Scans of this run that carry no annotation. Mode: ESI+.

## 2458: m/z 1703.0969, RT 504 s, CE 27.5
# main peaks (> 25 %)
828.5532, 770.4860, 769.4846, 646.4896, 645.4872
# other peaks (≤ 25 %)
805.3568, 688.9288, 384.9463, 334.0187, 293.3763, 289.0757, 249.5430, 166.3018, 146.9818, 139.2516, 129.2598

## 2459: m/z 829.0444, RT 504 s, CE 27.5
# main peaks (> 25 %)
645.4877, 146.9822, 86.0967
# other peaks (≤ 25 %)
769.4785, 646.4871, 623.5051, 513.2386, 441.2388, 239.2384, 184.0731, 95.0861, 91.9519, 91.0545, 81.0703

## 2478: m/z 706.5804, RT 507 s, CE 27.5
# main peaks (> 25 %)
184.0740
# other peaks (≤ 25 %)
186.0783, 185.0776, 86.0967

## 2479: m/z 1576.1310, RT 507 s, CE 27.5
# main peaks (> 25 %)
184.0739
# other peaks (≤ 25 %)
185.0767, 124.9999

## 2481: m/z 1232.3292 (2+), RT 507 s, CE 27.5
# main peaks (> 25 %)
828.5526, 770.4815, 769.4799, 646.4910, 645.4874
# other peaks (≤ 25 %)
2094.1265, 1629.3047, 830.5699, 829.5541, 771.4960, 647.4954, 645.3791, 624.5120, 623.5045, 615.3165, 441.2393, 198.0887

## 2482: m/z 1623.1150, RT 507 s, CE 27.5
# main peaks (> 25 %)
769.4775, 645.4848, 184.0739
# other peaks (≤ 25 %)
1278.9725, 1138.7037, 828.5558, 821.1210, 770.4738, 646.4931, 623.5131, 518.5267, 286.8326, 253.2530, 220.8129, 198.0894, 196.2609, 186.3703, 173.0427, 171.5220, 150.7331, 146.9822

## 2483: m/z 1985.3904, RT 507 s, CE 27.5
# main peaks (> 25 %)
828.5554, 769.4778, 666.4832, 645.4880, 542.4929, 184.0739
# other peaks (≤ 25 %)
950.4266, 831.1853, 770.4861, 725.5648, 646.4924, 623.5077, 550.3291, 478.3272, 211.0418, 198.0894, 155.7970, 146.9819, 142.2849

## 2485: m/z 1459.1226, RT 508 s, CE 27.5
# main peaks (> 25 %)
184.0740
# other peaks (≤ 25 %)
1185.8195, 764.4268, 722.8210, 574.4916, 185.0785

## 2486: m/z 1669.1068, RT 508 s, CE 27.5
# main peaks (> 25 %)
645.4861, 184.0739
# other peaks (≤ 25 %)
1378.9183, 1369.1526, 1212.2238, 894.1732, 871.1014, 770.4889, 646.4879, 311.9342, 185.0760, 150.6076, 146.9818, 125.5873, 116.9843

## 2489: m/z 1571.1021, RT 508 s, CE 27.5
# main peaks (> 25 %)
769.4829, 666.4908, 645.4890, 542.4937, 184.0740
# other peaks (≤ 25 %)
829.5654, 826.6460, 740.6671, 681.7933, 532.5440, 388.1480, 329.7357, 225.4653, 198.0877, 146.9818, 124.8909

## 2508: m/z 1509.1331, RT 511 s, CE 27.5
# main peaks (> 25 %)
184.0739
# other peaks (≤ 25 %)
125.0002

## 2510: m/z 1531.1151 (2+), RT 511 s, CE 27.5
# main peaks (> 25 %)
828.5538, 769.4804, 725.5598, 666.4855, 645.4872, 542.4920
# other peaks (≤ 25 %)
666.6521, 623.5086, 542.4066

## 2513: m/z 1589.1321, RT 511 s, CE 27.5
# main peaks (> 25 %)
184.0739
# other peaks (≤ 25 %)
550.3321, 198.0894, 185.0776, 124.9999

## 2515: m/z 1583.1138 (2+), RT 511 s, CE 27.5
# main peaks (> 25 %)
828.5531, 769.4777, 725.5617, 666.4847, 645.4877, 542.4936
# other peaks (≤ 25 %)
2134.6062, 1926.9994, 1431.1102, 911.9740, 829.5574, 779.0873, 770.4913, 726.5677, 667.4862, 646.4884, 623.5049, 543.4895, 529.2978, 508.2174, 508.1543, 410.0523, 390.3994, 389.2936, 237.0673, 229.2451, 218.3136

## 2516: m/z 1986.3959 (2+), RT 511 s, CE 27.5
# main peaks (> 25 %)
829.5575, 828.5513, 769.4818, 725.5568, 666.4835, 646.4944, 645.4871, 542.4922
# other peaks (≤ 25 %)
2685.8577, 1617.9595, 1356.5531, 770.4791, 726.5643, 667.4916, 623.5096, 606.4361, 564.2267, 543.4988, 436.9095, 430.3773, 285.3808

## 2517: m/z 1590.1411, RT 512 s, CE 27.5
# main peaks (> 25 %)
184.0738
# other peaks (≤ 25 %)
645.4875, 185.0771, 124.9996

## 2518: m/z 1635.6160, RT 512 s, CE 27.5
# main peaks (> 25 %)
770.4839, 769.4796, 646.4906, 645.4874
# other peaks (≤ 25 %)
829.5563, 828.5547, 647.4936, 624.5082, 623.5042, 513.2407, 198.0896, 184.0741, 146.9822

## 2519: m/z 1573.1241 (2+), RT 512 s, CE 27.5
# main peaks (> 25 %)
829.5629, 828.5582, 769.4825, 725.5587, 667.4873, 666.4870, 646.4937, 645.4896, 542.4935
# other peaks (≤ 25 %)
3000.2424, 1210.5179, 807.5720, 806.5828, 770.4915, 689.2960, 688.0510, 647.4926, 646.3901, 543.4955, 351.7650, 290.4507, 263.9733, 227.5564

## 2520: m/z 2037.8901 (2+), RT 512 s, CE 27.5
# main peaks (> 25 %)
829.5543, 828.5500, 769.4789, 646.4917, 645.4880
# other peaks (≤ 25 %)
2566.3235, 1276.4554, 1024.3505, 892.3797, 770.4885, 736.2509, 665.8271, 623.5069, 542.4913, 473.3579, 377.3006

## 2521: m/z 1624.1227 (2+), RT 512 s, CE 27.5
# main peaks (> 25 %)
828.5546, 770.4803, 769.4775, 671.5045, 646.4930, 645.4846
# other peaks (≤ 25 %)
1130.7148, 854.5726, 829.5560, 674.3001, 672.5132, 621.4874, 550.3303, 538.8398, 441.4128, 339.2329, 298.8805, 275.8964, 246.9423, 244.4673, 241.1653

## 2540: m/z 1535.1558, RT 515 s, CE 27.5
# main peaks (> 25 %)
184.0739
# other peaks (≤ 25 %)
646.4918, 645.4824, 185.0778, 146.9822, 125.0003

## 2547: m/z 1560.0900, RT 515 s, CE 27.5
# main peaks (> 25 %)
795.4975, 769.4820, 728.5204, 671.5007, 645.4867, 571.4741, 545.4570, 146.9821
# other peaks (≤ 25 %)
1198.1879, 854.5728, 828.5519, 754.5348, 702.5590, 701.5657, 695.4644, 669.4472, 668.4973, 667.4900, 623.5059, 578.5709, 577.5636, 549.4916, 544.4998, 543.4971, 542.4962, 523.4819, 198.0880, 184.0741

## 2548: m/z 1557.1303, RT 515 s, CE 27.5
# main peaks (> 25 %)
795.4973, 725.5609, 671.5024, 666.4846, 542.4916, 146.9816
# other peaks (≤ 25 %)
983.0560, 946.8955, 913.2532, 874.1650, 854.5710, 701.5547, 577.5651, 415.8078, 326.8557, 326.6782, 260.7146, 244.2625, 239.9676, 220.9859, 198.0892, 184.0739, 176.7576, 146.9614, 130.8512

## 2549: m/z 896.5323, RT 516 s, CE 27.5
# main peaks (> 25 %)
769.4800, 645.4877, 146.9821, 86.0966
# other peaks (≤ 25 %)
828.5515, 766.9354, 757.3533, 623.5092, 539.3604, 513.2374, 233.1674, 199.2413, 188.0092, 187.1807, 159.8403, 127.1634, 92.9751, 91.9543, 91.9483, 72.0267

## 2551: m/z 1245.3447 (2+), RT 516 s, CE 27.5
# main peaks (> 25 %)
854.5755, 829.5508, 828.5544, 795.4984, 770.4833, 769.4788, 672.5095, 671.5040, 646.4897, 645.4870
# other peaks (≤ 25 %)
2179.6299, 1514.4581, 855.5693, 796.5044, 761.6498, 760.6336, 704.5505, 702.5717, 701.5584, 647.4985, 623.5114, 577.5624, 325.4868, 252.7882

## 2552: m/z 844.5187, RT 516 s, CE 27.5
# main peaks (> 25 %)
184.0740, 162.9561, 91.9506, 86.0967
# other peaks (≤ 25 %)
524.2407, 376.8169, 178.1061, 156.0332, 136.0063, 59.0209

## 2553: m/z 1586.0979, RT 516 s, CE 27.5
# main peaks (> 25 %)
795.5050, 671.5017, 646.4903, 645.4896, 571.4741, 184.0738, 146.9823
# other peaks (≤ 25 %)
1537.9609, 754.5356, 701.5627, 695.4633, 649.5222, 577.5688, 547.2758, 542.4922, 439.5383, 229.1406, 198.0888, 124.9998

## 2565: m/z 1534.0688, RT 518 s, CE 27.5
# main peaks (> 25 %)
769.4718, 728.5195, 669.4470, 645.4842, 545.4550, 184.0741, 146.9825
# other peaks (≤ 25 %)
944.8932, 828.5475, 701.5531, 667.4879, 666.4819, 647.4952, 577.5626, 543.4941, 542.4970, 523.4683, 411.6068, 362.3246, 331.3882, 241.4897, 129.8289

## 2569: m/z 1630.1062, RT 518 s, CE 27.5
# main peaks (> 25 %)
184.0739
# other peaks (≤ 25 %)
671.5033, 645.4880, 591.4322, 577.5722, 538.5416, 496.4125, 365.3403, 239.8755, 222.5808, 185.0762, 146.9823, 113.1794

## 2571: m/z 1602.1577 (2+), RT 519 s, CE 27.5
# main peaks (> 25 %)
1022.5239, 1000.5705, 829.5429, 769.4949, 761.6425, 760.6297, 701.5590, 645.4904, 577.5665, 402.8588, 372.0965
# other peaks (≤ 25 %)
386.0231

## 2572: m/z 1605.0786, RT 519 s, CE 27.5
# main peaks (> 25 %)
184.0739
# other peaks (≤ 25 %)
907.4213, 902.2394, 725.5660, 671.5052, 645.4941, 577.5635, 389.0988, 247.0433, 185.0790, 162.4379, 146.9821

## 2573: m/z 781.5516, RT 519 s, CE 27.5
# main peaks (> 25 %)
184.0740
# other peaks (≤ 25 %)
185.0775, 91.9532, 91.9469, 86.0968

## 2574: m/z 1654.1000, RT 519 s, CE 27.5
# main peaks (> 25 %)
869.2339, 772.3807, 671.5021, 646.4874, 645.4810, 381.8858, 146.9817
# other peaks (≤ 25 %)
257.8624, 224.9482, 115.4704

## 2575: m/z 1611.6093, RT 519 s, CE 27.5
# main peaks (> 25 %)
645.4856, 184.0739
# other peaks (≤ 25 %)
795.4996, 770.4893, 769.4854, 672.5040, 671.5078, 650.5061, 646.4926, 622.4904, 621.4921, 577.5657, 324.2603, 282.5533, 264.4114, 246.1860, 198.0888, 183.1493, 175.9618, 146.9912, 146.9826

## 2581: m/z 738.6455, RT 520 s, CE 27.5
# main peaks (> 25 %)
184.0741
# other peaks (≤ 25 %)
86.0966

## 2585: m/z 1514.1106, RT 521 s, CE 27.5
# main peaks (> 25 %)
184.0740
# other peaks (≤ 25 %)
577.5673, 185.0783, 146.9823

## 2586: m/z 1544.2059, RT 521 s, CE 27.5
# main peaks (> 25 %)
184.0739
# other peaks (≤ 25 %)
952.3679, 813.2300, 806.5728, 754.5348, 578.5694, 577.5583, 571.4725, 558.1165, 540.7785, 539.1021, 485.5651, 285.7394, 238.2439, 206.3956, 198.0903, 146.9819, 124.9998

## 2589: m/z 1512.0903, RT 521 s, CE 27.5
# main peaks (> 25 %)
184.0739
# other peaks (≤ 25 %)
1068.1791, 867.2302, 754.5406, 695.4612, 679.0092, 583.8579, 571.4716, 537.1099, 198.0898, 185.0773, 146.9819, 125.0001

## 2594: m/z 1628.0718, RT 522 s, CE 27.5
# main peaks (> 25 %)
1514.8220, 876.6675, 754.5377, 659.8013, 645.4916, 623.4938, 612.6431, 577.6932, 571.4749, 268.0045, 226.9388, 184.0735, 146.9815
# other peaks (≤ 25 %)
202.0235, 181.4492, 174.7510, 125.1165

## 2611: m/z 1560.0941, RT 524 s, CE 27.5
# main peaks (> 25 %)
804.5563, 745.4805, 621.4869, 146.9823
# other peaks (≤ 25 %)
1323.4315, 1290.7246, 754.5381, 746.4874, 695.4695, 645.4957, 622.4908, 599.5103, 571.4737, 549.4896, 489.8149, 489.2411, 453.2531, 313.2758, 198.0883, 192.0781, 184.0737, 180.8371, 180.3605, 165.2977, 123.6277, 121.4620, 114.0640

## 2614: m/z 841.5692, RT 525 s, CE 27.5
# main peaks (> 25 %)
505.9762, 285.0576, 184.0737, 91.9552, 91.9489, 84.9028
# other peaks (≤ 25 %)
413.4474, 151.0728, 79.0179

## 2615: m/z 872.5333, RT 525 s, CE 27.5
# main peaks (> 25 %)
745.4806, 621.4872, 146.9823, 91.9515
# other peaks (≤ 25 %)
804.5458, 599.5031, 564.4167, 451.6725, 416.4516, 313.2703, 89.0600, 86.1014, 86.0969, 69.0536

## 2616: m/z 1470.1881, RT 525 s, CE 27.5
# main peaks (> 25 %)
184.0739
# other peaks (≤ 25 %)
844.5117, 727.1640, 703.0832, 614.2346, 494.3903, 246.2102, 132.0343, 123.8356

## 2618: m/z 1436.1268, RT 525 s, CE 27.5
# main peaks (> 25 %)
184.0740
# other peaks (≤ 25 %)
738.0052, 256.8336, 245.9952, 148.1862

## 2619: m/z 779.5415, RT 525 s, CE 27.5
# main peaks (> 25 %)
184.0738, 91.9518
# other peaks (≤ 25 %)
596.4785, 435.5274, 220.2216, 185.0771, 91.9465, 63.0534

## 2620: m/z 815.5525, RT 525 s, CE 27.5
# main peaks (> 25 %)
91.9512
# other peaks (≤ 25 %)
751.0280, 735.7633, 606.3115, 560.0255, 473.4866, 443.0003, 184.0739

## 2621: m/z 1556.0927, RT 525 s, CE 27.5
# main peaks (> 25 %)
184.0738
# other peaks (≤ 25 %)
1367.4731, 465.5935, 289.3104, 215.0445, 203.0510, 187.5709, 176.5816, 154.6326, 134.6996, 123.9919

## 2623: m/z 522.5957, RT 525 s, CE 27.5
# main peaks (> 25 %)
522.5989
# other peaks (≤ 25 %)
184.0739, 91.9542, 91.9483, 64.0631

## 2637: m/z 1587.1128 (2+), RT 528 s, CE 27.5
# main peaks (> 25 %)
805.5574, 804.5540, 746.4838, 745.4803, 622.4909, 621.4875
# other peaks (≤ 25 %)
600.5061, 599.5034, 489.2380, 313.2751

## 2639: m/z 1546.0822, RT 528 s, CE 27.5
# main peaks (> 25 %)
184.0740
# other peaks (≤ 25 %)
782.5773, 185.0775, 125.0002

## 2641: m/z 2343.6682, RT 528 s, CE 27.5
# main peaks (> 25 %)
804.5535, 745.4805, 621.4879, 184.0739
# other peaks (≤ 25 %)
1875.6244, 1773.5679, 805.5605, 798.2654, 782.5782, 762.5650, 754.5378, 746.4810, 695.4669, 622.4890, 599.5065, 571.4722, 549.4874, 489.2393, 313.2739, 308.3116, 237.4962, 215.5950, 198.0890, 185.0750

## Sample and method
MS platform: Thermo Q Exactive Orbitrap
Run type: pooled QC
This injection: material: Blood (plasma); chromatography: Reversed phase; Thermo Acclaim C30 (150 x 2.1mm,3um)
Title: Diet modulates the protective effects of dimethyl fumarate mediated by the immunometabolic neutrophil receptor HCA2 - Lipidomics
